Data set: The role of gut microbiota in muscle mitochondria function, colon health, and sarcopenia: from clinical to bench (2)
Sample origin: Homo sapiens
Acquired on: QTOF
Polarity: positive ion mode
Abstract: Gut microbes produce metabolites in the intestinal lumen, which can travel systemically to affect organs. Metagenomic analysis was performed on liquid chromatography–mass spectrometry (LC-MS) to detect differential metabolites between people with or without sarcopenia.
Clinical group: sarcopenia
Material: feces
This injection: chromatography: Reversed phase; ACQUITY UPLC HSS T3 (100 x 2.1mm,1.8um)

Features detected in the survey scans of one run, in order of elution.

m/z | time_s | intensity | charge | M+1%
425.4 | 662 | 3.5e2 | - | -
563.5 | 662 | 3.7e2 | - | -
483.4 | 662 | 3.3e2 | - | -
446.4 | 664 | 3.0e2 | - | -
598.4 | 665 | 1.2e3 | - | -
672.5 | 665 | 6.8e2 | - | -
585.4 | 665 | 3.1e2 | - | -
279.2 | 665 | 2.5e2 | - | -
513.3 | 666 | 1.3e3 | - | -
535.3 | 666 | 9.5e2 | - | -
499.3 | 666 | 8.3e2 | - | -
628.5 | 667 | 1.1e3 | 1 | 34
369.3 | 667 | 7.8e2 | - | -
94.0 | 667 | 4.8e2 | - | -
399.3 | 667 | 3.0e2 | - | -
673.5 | 667 | 2.4e2 | - | -
600.5 | 669 | 3.1e2 | - | -
205.1 | 670 | 3.3e2 | - | -
541.4 | 670 | 5.7e2 | - | -
589.4 | 671 | 3.8e2 | - | -
195.1 | 671 | 3.8e2 | - | -
108.0 | 671 | 3.2e2 | - | -
159.0 | 671 | 3.4e2 | - | -
501.4 | 672 | 8.5e2 | - | -
297.3 | 672 | 3.8e2 | - | -
151.1 | 672 | 4.5e2 | - | -
417.3 | 672 | 4.1e2 | - | -
408.4 | 673 | 1.3e3 | - | -
391.3 | 673 | 3.4e2 | - | -
545.4 | 673 | 4.9e2 | - | -
364.3 | 673 | 3.9e2 | - | -
483.4 | 674 | 5.2e2 | - | -
443.4 | 674 | 3.8e2 | - | -
483.4 | 674 | 3.3e2 | - | -
425.4 | 674 | 2.8e2 | - | -
239.1 | 674 | 3.8e2 | - | -
602.4 | 675 | 3.9e2 | - | -
89.1 | 676 | 3.5e2 | - | -
108.0 | 676 | 2.8e2 | - | -
348.3 | 676 | 8.4e2 | - | -
283.2 | 676 | 3.4e2 | - | -
413.3 | 678 | 9.0e2 | - | -
453.4 | 678 | 6.3e2 | - | -
409.4 | 678 | 3.6e2 | - | -
672.5 | 678 | 2.7e2 | - | -
598.4 | 678 | 3.0e2 | - | -
429.3 | 681 | 6.3e2 | - | -
313.3 | 681 | 5.1e2 | - | -
205.1 | 684 | 3.6e2 | - | -
226.2 | 685 | 3.5e2 | - | -
228.2 | 685 | 2.8e2 | - | -
94.0 | 686 | 5.5e2 | - | -
185.1 | 686 | 1.2e3 | - | -
108.0 | 687 | 3.3e2 | - | -
399.3 | 687 | 3.2e2 | - | -
328.3 | 688 | 1.1e3 | - | -
593.3 | 688 | 4.0e2 | - | -
371.1 | 688 | 3.8e2 | - | -
165.1 | 692 | 1.3e3 | - | -
501.4 | 692 | 2.7e2 | - | -
159.0 | 693 | 3.3e2 | - | -
226.2 | 694 | 5.0e2 | - | -
864.3 | 694 | 4.2e2 | - | -
455.3 | 695 | 1.1e3 | 1 | 30
415.3 | 695 | 7.4e2 | - | -
418.3 | 695 | 3.9e2 | - | -
399.3 | 696 | 3.4e2 | - | -
108.0 | 696 | 3.7e2 | - | -
87.0 | 697 | 4.2e2 | - | -
159.0 | 698 | 3.5e2 | - | -
185.1 | 698 | 1.1e3 | - | -
395.3 | 700 | 7.2e2 | - | -
865.3 | 700 | 3.1e2 | - | -
165.1 | 701 | 4.1e2 | - | -
568.4 | 702 | 1.2e3 | 1 | 37
501.4 | 702 | 3.2e2 | - | -
428.4 | 702 | 3.0e2 | - | -
457.3 | 703 | 4.1e2 | - | -
864.3 | 704 | 4.4e2 | - | -
429.3 | 706 | 6.0e2 | - | -
663.5 | 706 | 4.5e2 | - | -
452.4 | 706 | 3.2e2 | - | -
459.3 | 706 | 5.8e2 | - | -
483.3 | 708 | 5.1e2 | - | -
540.4 | 712 | 3.0e2 | - | -
470.3 | 715 | 3.0e2 | - | -
457.3 | 715 | 2.7e2 | - | -
413.3 | 715 | 2.6e2 | - | -
429.3 | 716 | 6.3e2 | - | -
469.3 | 716 | 1.1e3 | - | -
87.0 | 718 | 3.6e2 | - | -
570.9 | 722 | 7.2e2 | - | -
529.9 | 723 | 1.3e3 | - | -
130.2 | 723 | 6.1e2 | - | -
600.4 | 723 | 5.7e2 | - | -
381.3 | 724 | 4.7e2 | - | -
80.9 | 724 | 1.1e3 | - | -
487.4 | 724 | 4.2e2 | - | -
470.3 | 724 | 2.8e2 | - | -
245.0 | 725 | 6.5e2 | - | -
485.3 | 725 | 4.3e2 | - | -
413.3 | 725 | 2.7e2 | - | -
599.4 | 726 | 4.8e2 | - | -
279.0 | 727 | 7.2e2 | - | -
141.0 | 728 | 6.3e2 | - | -
282.0 | 728 | 1.2e3 | - | -
83.0 | 728 | 1.1e3 | - | -
481.0 | 728 | 9.8e2 | - | -
579.0 | 728 | 7.7e2 | - | -
436.9 | 728 | 5.1e2 | - | -
381.3 | 728 | 5.0e2 | - | -
457.3 | 729 | 7.3e2 | - | -
159.0 | 729 | 1.3e3 | - | -
557.0 | 729 | 1.1e3 | - | -
354.9 | 729 | 6.4e2 | - | -
343.0 | 729 | 3.8e2 | - | -
315.0 | 730 | 1.2e3 | - | -
418.9 | 730 | 7.6e2 | - | -
103.0 | 730 | 6.1e2 | - | -
576.9 | 730 | 4.7e2 | - | -
512.9 | 730 | 4.6e2 | - | -
514.9 | 730 | 3.8e2 | - | -
276.9 | 730 | 1.2e3 | - | -
316.0 | 730 | 8.1e2 | - | -
590.9 | 730 | 7.5e2 | - | -
199.0 | 730 | 6.2e2 | - | -
175.0 | 730 | 6.0e2 | - | -
434.9 | 730 | 5.3e2 | - | -
888.9 | 730 | 4.5e2 | - | -
333.0 | 730 | 3.8e2 | - | -
200.0 | 730 | 3.6e2 | - | -
532.9 | 730 | 3.4e2 | - | -
736.9 | 730 | 2.6e2 | - | -
160.0 | 731 | 1.2e3 | - | -
592.9 | 731 | 2.7e2 | - | -
187.1 | 731 | 6.4e2 | - | -
358.9 | 731 | 2.9e2 | - | -
356.9 | 732 | 7.2e2 | - | -
456.9 | 733 | 3.5e2 | - | -
199.0 | 734 | 5.3e2 | - | -
374.9 | 734 | 5.6e2 | - | -
345.0 | 736 | 6.2e2 | - | -
279.0 | 736 | 4.5e2 | - | -
105.0 | 739 | 1.2e3 | - | -
272.9 | 740 | 3.1e2 | - | -
116.0 | 744 | 4.2e2 | - | -
163.1 | 744 | 1.3e3 | - | -
87.0 | 744 | 8.8e2 | - | -
74.9 | 744 | 5.3e2 | - | -
80.9 | 744 | 4.9e2 | - | -
89.1 | 745 | 5.6e2 | - | -
107.1 | 745 | 5.1e2 | - | -
205.1 | 746 | 3.8e2 | - | -
130.2 | 746 | 2.8e2 | - | -
160.0 | 749 | 3.2e2 | - | -
177.9 | 749 | 2.6e2 | - | -
339.0 | 749 | 5.1e2 | - | -
263.0 | 750 | 4.1e2 | - | -
105.0 | 750 | 6.9e2 | - | -
159.0 | 755 | 8.2e2 | - | -
108.0 | 755 | 4.5e2 | - | -
160.0 | 756 | 4.9e2 | - | -
86.1 | 757 | 3.8e2 | - | -
83.0 | 758 | 3.5e2 | - | -
187.1 | 759 | 5.0e2 | - | -
175.0 | 759 | 4.0e2 | - | -
272.9 | 759 | 2.9e2 | - | -
103.0 | 759 | 3.6e2 | - | -
72.0 | 759 | 3.5e2 | - | -
160.0 | 760 | 3.5e2 | - | -
219.0 | 768 | 4.3e2 | - | -
87.9 | 769 | 5.3e2 | - | -
136.9 | 770 | 1.3e3 | - | -
94.0 | 771 | 4.0e2 | - | -
195.0 | 772 | 4.3e2 | - | -
87.9 | 773 | 5.1e2 | - | -
90.9 | 775 | 3.3e2 | - | -
116.4 | 776 | 5.2e2 | - | -
159.0 | 778 | 6.9e2 | - | -
99.9 | 778 | 4.5e2 | - | -
114.0 | 779 | 9.2e2 | - | -
72.0 | 779 | 4.3e2 | - | -
71.9 | 781 | 4.0e2 | - | -
143.0 | 783 | 1.1e3 | - | -
213.0 | 783 | 2.9e2 | - | -
105.0 | 783 | 2.7e2 | - | -
114.0 | 784 | 9.9e2 | - | -
81.9 | 784 | 4.0e2 | - | -
57.0 | 784 | 3.4e2 | - | -
145.0 | 785 | 8.4e2 | - | -
71.9 | 785 | 3.7e2 | - | -
105.0 | 785 | 3.9e2 | - | -
143.0 | 787 | 1.1e3 | - | -
234.9 | 787 | 3.5e2 | - | -
105.0 | 787 | 4.2e2 | - | -
97.0 | 787 | 3.7e2 | - | -
141.0 | 789 | 4.6e2 | - | -
90.9 | 789 | 3.5e2 | - | -
114.0 | 789 | 9.0e2 | - | -
126.0 | 789 | 3.2e2 | - | -
86.0 | 789 | 2.7e2 | - | -
105.0 | 791 | 5.2e2 | - | -
160.9 | 792 | 2.7e2 | - | -
86.0 | 792 | 3.7e2 | - | -
105.0 | 794 | 5.6e2 | - | -
71.9 | 794 | 5.5e2 | - | -
114.0 | 794 | 9.9e2 | - | -
143.0 | 795 | 1.3e3 | - | -
234.9 | 795 | 3.4e2 | - | -
158.0 | 796 | 3.3e2 | - | -
81.0 | 797 | 2.5e2 | - | -
91.0 | 797 | 3.4e2 | - | -
100.1 | 797 | 3.2e2 | - | -
114.0 | 798 | 1.1e3 | - | -
72.0 | 798 | 5.6e2 | - | -
160.9 | 798 | 2.8e2 | - | -
105.0 | 800 | 6.6e2 | - | -
101.0 | 802 | 4.3e2 | - | -
127.0 | 803 | 2.8e2 | - | -
187.1 | 803 | 1.3e3 | - | -
114.0 | 803 | 1.1e3 | - | -
105.0 | 803 | 6.1e2 | - | -
132.0 | 804 | 3.4e2 | - | -
105.0 | 807 | 7.4e2 | - | -
86.0 | 807 | 3.2e2 | - | -
217.0 | 807 | 3.1e2 | - | -
114.0 | 808 | 1.1e3 | - | -
176.0 | 808 | 3.0e2 | - | -
126.0 | 808 | 5.1e2 | - | -
114.0 | 810 | 9.6e2 | - | -
116.9 | 810 | 3.4e2 | - | -
350.9 | 810 | 2.8e2 | - | -
160.9 | 811 | 2.4e2 | - | -
126.0 | 812 | 4.5e2 | - | -
114.0 | 812 | 1.2e3 | - | -
86.0 | 812 | 3.7e2 | - | -
194.0 | 812 | 3.2e2 | - | -
127.0 | 813 | 3.6e2 | - | -
245.9 | 813 | 3.3e2 | - | -
105.0 | 813 | 7.6e2 | - | -
90.9 | 813 | 3.1e2 | - | -
130.0 | 813 | 2.6e2 | - | -
101.0 | 814 | 3.4e2 | - | -
171.0 | 814 | 2.7e2 | - | -
105.0 | 814 | 6.7e2 | - | -
241.0 | 814 | 3.1e2 | - | -
72.0 | 815 | 5.8e2 | - | -
91.0 | 815 | 4.0e2 | - | -
100.0 | 816 | 1.2e3 | - | -
105.0 | 816 | 8.3e2 | - | -
81.9 | 817 | 2.9e2 | - | -
144.0 | 817 | 2.8e2 | - | -
184.0 | 817 | 2.5e2 | - | -
538.9 | 818 | 2.9e2 | - | -
91.0 | 820 | 3.7e2 | - | -
101.0 | 820 | 3.3e2 | - | -
149.0 | 820 | 2.8e2 | - | -
371.9 | 820 | 3.0e2 | - | -
234.9 | 820 | 3.0e2 | - | -
100.0 | 821 | 1.0e3 | - | -
86.0 | 822 | 2.9e2 | - | -
184.0 | 822 | 3.1e2 | - | -
192.0 | 823 | 2.7e2 | - | -
535.9 | 823 | 3.3e2 | - | -
132.0 | 823 | 3.2e2 | - | -
91.0 | 823 | 3.0e2 | - | -
72.0 | 824 | 6.4e2 | - | -
116.9 | 824 | 3.6e2 | - | -
288.9 | 825 | 3.2e2 | - | -
81.1 | 826 | 2.9e2 | - | -
538.9 | 826 | 2.6e2 | - | -
57.0 | 828 | 4.7e2 | - | -
86.0 | 828 | 3.0e2 | - | -
195.0 | 829 | 3.1e2 | - | -
81.0 | 829 | 2.7e2 | - | -
118.9 | 830 | 3.1e2 | - | -
217.0 | 831 | 4.1e2 | - | -
146.0 | 831 | 3.8e2 | - | -
114.0 | 833 | 1.1e3 | - | -
72.0 | 833 | 5.5e2 | - | -
101.0 | 834 | 3.0e2 | - | -
71.9 | 835 | 5.7e2 | - | -
146.0 | 836 | 3.1e2 | - | -
118.9 | 837 | 2.7e2 | - | -
